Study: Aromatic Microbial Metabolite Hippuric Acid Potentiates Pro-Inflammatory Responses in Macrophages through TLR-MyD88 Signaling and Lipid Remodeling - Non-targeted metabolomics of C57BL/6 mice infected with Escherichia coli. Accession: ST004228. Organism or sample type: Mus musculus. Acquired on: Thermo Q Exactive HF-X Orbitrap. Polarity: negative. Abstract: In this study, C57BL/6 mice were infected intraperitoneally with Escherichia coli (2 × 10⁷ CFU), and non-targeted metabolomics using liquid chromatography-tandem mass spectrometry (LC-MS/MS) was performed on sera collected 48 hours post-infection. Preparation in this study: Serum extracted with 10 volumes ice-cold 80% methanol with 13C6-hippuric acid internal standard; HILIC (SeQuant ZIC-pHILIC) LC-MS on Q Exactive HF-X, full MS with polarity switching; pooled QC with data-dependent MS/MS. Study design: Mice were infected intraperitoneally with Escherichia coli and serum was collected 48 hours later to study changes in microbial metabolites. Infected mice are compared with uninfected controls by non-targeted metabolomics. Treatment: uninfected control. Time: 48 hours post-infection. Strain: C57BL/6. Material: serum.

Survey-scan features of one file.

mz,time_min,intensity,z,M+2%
174.9382,12.53,3.0e5,-,-
96.9697,12.55,1.9e6,-,-
196.8949,12.55,5.7e5,-,-
174.9751,12.55,2.8e5,-,-
256.8716,12.57,6.4e5,-,-
572.8131,12.59,2.4e5,-,-
101.0608,12.61,1.1e6,-,-
276.8805,12.61,3.8e5,-,-
116.9285,12.63,2.0e6,-,-
194.9059,12.63,1.4e6,-,-
176.9608,12.63,1.3e6,-,-
143.1077,12.64,1.8e6,-,-
174.9525,12.64,8.2e5,-,-
87.0452,12.66,7.7e5,-,-
91.0221,12.68,2.0e6,1,4
174.9531,12.68,7.5e5,-,-
156.9499,12.70,2.4e5,-,-
93.0346,12.72,3.2e6,-,-
76.9701,12.72,4.3e5,-,-
91.0221,12.74,2.0e6,-,-
157.1234,12.74,1.8e6,-,-
196.9387,12.76,1.4e6,-,-
115.0764,12.76,1.3e6,-,-
176.9608,12.76,1.2e6,-,-
87.0451,12.76,8.0e5,-,-
241.0026,12.76,2.4e5,-,-
219.1756,12.78,3.8e6,-,-
234.9236,12.78,1.9e6,-,-
143.1077,12.78,1.8e6,-,-
96.9697,12.80,1.8e6,-,-
101.0608,12.80,1.2e6,-,-
131.0825,12.80,3.3e5,-,-
219.1756,12.85,3.7e6,-,-
143.1077,12.85,1.6e6,-,-
194.9059,12.87,1.2e6,-,-
196.9387,12.91,1.4e6,-,-
116.9285,12.93,2.1e6,-,-
157.1234,12.93,1.5e6,-,-
179.8827,12.95,3.0e5,-,-
159.1139,12.95,2.9e5,-,-
288.9015,12.96,1.8e6,-,-
114.9330,12.96,1.4e6,-,-
87.0452,12.96,7.5e5,-,-
93.0346,12.98,3.2e6,-,-
143.1078,12.98,1.7e6,-,-
115.0764,12.98,1.2e6,-,-
227.9927,12.98,5.0e5,-,-
154.0623,12.98,4.4e5,-,-
342.3166,12.98,2.5e5,-,-
219.1756,13.00,4.0e6,-,-
78.9591,13.00,1.9e6,-,-
174.9753,13.00,2.5e5,-,-
121.0295,13.04,1.2e6,-,-
89.0245,13.08,8.6e5,-,-
254.9819,13.12,1.5e6,-,-
196.9387,13.15,1.6e6,-,-
174.9525,13.17,8.0e5,-,-
84.0091,13.19,4.3e6,-,-
254.9819,13.19,1.9e6,1,4
272.8878,13.19,6.7e5,-,-
582.8055,13.19,2.8e5,-,-
116.9285,13.21,2.1e6,-,-
91.0221,13.21,1.8e6,-,-
194.9059,13.27,1.4e6,-,-
352.8595,13.29,2.9e5,-,-
334.8491,13.30,4.5e5,-,-
194.9060,13.32,1.6e6,-,-
93.0346,13.36,3.2e6,-,-
138.0197,13.36,2.4e6,-,-
196.9388,13.36,1.5e6,-,-
174.9521,13.38,8.3e5,-,-
219.1756,13.40,3.8e6,-,-
143.1078,13.40,1.6e6,-,-
121.0295,13.40,1.3e6,-,-
176.9608,13.40,1.1e6,-,-
809.2585,13.40,8.1e5,2,-
87.0452,13.42,7.5e5,-,-
539.1690,13.42,2.9e5,3,-
84.0091,13.53,4.7e6,-,-
214.9369,13.53,1.4e6,-,-
176.9609,13.53,1.2e6,-,-
343.0445,13.53,3.6e5,-,-
145.0983,13.55,4.2e6,1,-
219.1756,13.55,3.8e6,-,-
138.0197,13.55,2.4e6,-,-
91.0221,13.55,1.9e6,-,-
157.1234,13.55,1.6e6,-,-
343.0320,13.55,4.2e5,1,16
93.0346,13.57,3.0e6,-,-
234.9237,13.57,2.5e6,-,-
174.9612,13.57,7.2e5,-,-
252.9343,13.59,1.1e6,-,-
116.9286,13.62,1.8e6,-,-
174.9522,13.68,6.9e5,-,-
143.1078,13.70,1.6e6,-,-
214.9369,13.70,1.5e6,-,-
219.1756,13.72,3.8e6,-,-
91.0221,13.72,1.8e6,-,-
89.0245,13.72,8.1e5,-,-
196.9388,13.74,1.3e6,-,-
84.0091,13.76,4.3e6,-,-
726.7957,13.78,7.5e5,-,-
116.9286,13.79,2.2e6,-,-
157.1234,13.79,1.5e6,-,-
194.9060,13.81,1.7e6,-,-
138.0197,13.83,2.4e6,-,-
196.9388,13.83,1.6e6,-,-
166.0544,13.83,9.5e5,-,-
272.9245,13.83,6.7e5,-,-
173.1047,13.85,4.4e6,-,-
96.9698,13.85,1.6e6,-,-
78.9591,13.85,1.6e6,-,-
115.0765,13.85,1.1e6,-,-
89.0245,13.85,8.0e5,-,-
232.9764,13.85,2.4e5,-,-
157.1234,13.87,1.6e6,-,-
194.9060,13.87,1.6e6,-,-
131.0826,13.89,1.3e6,-,-
94.9911,13.89,4.7e5,-,-
91.0221,13.91,1.8e6,-,-
101.0608,13.91,1.2e6,-,-
121.0295,13.93,1.3e6,-,-
174.9523,13.96,7.3e5,-,-
131.0826,14.00,2.5e6,1,-
157.1234,14.00,1.5e6,-,-
116.9286,14.02,2.1e6,-,-
183.1127,14.02,1.5e6,-,-
525.0332,14.02,7.9e5,-,-
700.9983,14.02,5.2e5,1,-
219.1756,14.04,3.9e6,-,-
138.0197,14.04,2.3e6,-,-
371.0506,14.04,2.9e5,-,-
156.0780,14.04,2.4e5,-,-
84.0091,14.08,4.3e6,-,-
96.9697,14.08,1.5e6,-,-
194.9062,14.10,1.4e6,-,-
234.9237,14.11,2.4e6,-,-
157.1234,14.13,1.6e6,-,-
101.0608,14.13,1.0e6,-,-
93.0346,14.17,3.1e6,-,-
121.0295,14.17,1.3e6,-,-
219.1756,14.19,3.7e6,-,-
78.9591,14.19,1.5e6,-,-
138.0197,14.21,2.2e6,-,-
91.0221,14.21,1.7e6,-,-
84.0091,14.23,4.3e6,-,-
174.9635,14.23,2.8e5,-,-
111.0088,14.25,3.8e5,-,-
176.9609,14.26,1.0e6,-,-
174.9522,14.26,6.7e5,-,-
138.0197,14.28,2.3e6,-,-
272.9245,14.28,9.2e5,-,-
219.1756,14.30,3.7e6,-,-
93.0346,14.30,3.0e6,-,-
91.0221,14.32,1.8e6,1,-
194.9060,14.34,1.8e6,-,-
121.0295,14.34,1.2e6,-,-
116.9286,14.36,2.3e6,-,-
115.0765,14.38,1.1e6,-,-
174.9623,14.38,4.8e5,-,-
87.0452,14.40,7.3e5,-,-
93.0346,14.42,3.0e6,-,-
176.9609,14.42,1.0e6,-,-
101.0608,14.42,1.0e6,-,-
272.8879,14.42,6.6e5,-,-
140.9612,14.43,7.1e5,-,-
96.9601,14.43,4.2e5,-,-
115.0764,14.45,1.1e6,-,-
196.9388,14.47,1.7e6,-,-
93.0346,14.49,2.9e6,-,-
138.0197,14.49,2.2e6,-,-
96.9698,14.51,1.4e6,-,-
234.9237,14.55,1.9e6,-,-
157.1234,14.55,1.6e6,-,-
196.8950,14.55,4.7e5,-,-
89.0245,14.59,7.6e5,-,-
93.0346,14.60,2.8e6,-,-
194.9061,14.60,1.8e6,-,-
91.0221,14.60,1.7e6,-,-
138.0197,14.64,2.3e6,-,-
392.8775,14.64,2.3e6,-,-
143.1078,14.64,1.6e6,-,-
78.9591,14.64,1.4e6,-,-
121.0295,14.64,1.3e6,-,-
115.0764,14.64,1.1e6,-,-
702.8506,14.64,2.8e5,-,-
84.0091,14.68,4.3e6,-,-
726.7958,14.68,1.1e6,-,-
550.8314,14.68,6.7e5,-,-
572.8131,14.68,2.4e5,-,-
93.0346,14.72,3.0e6,-,-
196.9387,14.72,1.7e6,-,-
78.9591,14.72,1.4e6,-,-
116.9286,14.74,2.1e6,-,-
214.9369,14.77,1.7e6,-,-
115.0764,14.77,1.1e6,-,-
174.9523,14.77,7.0e5,-,-
86.9747,14.79,2.2e6,-,-
91.0221,14.79,1.7e6,-,-
101.0608,14.79,1.0e6,-,-
